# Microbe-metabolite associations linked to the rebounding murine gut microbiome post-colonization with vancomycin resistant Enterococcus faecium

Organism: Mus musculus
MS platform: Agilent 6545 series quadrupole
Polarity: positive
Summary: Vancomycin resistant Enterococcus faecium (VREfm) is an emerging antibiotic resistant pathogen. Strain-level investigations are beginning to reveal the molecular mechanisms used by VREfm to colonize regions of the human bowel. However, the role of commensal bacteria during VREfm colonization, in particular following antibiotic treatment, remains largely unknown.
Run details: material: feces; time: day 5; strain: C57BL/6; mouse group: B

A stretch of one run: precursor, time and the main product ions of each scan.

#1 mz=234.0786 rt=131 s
234.078/100
192.887/4
144.993/63
140.105/2
112.073/18

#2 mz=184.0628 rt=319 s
184.061/33
166.050/100
148.039/18

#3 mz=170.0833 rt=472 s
170.082/34
152.070/100
134.060/11

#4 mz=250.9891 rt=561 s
250.987/71
223.977/100

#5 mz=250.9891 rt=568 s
250.988/66
223.976/100
196.966/3

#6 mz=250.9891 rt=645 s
250.988/64
223.977/100
196.966/4
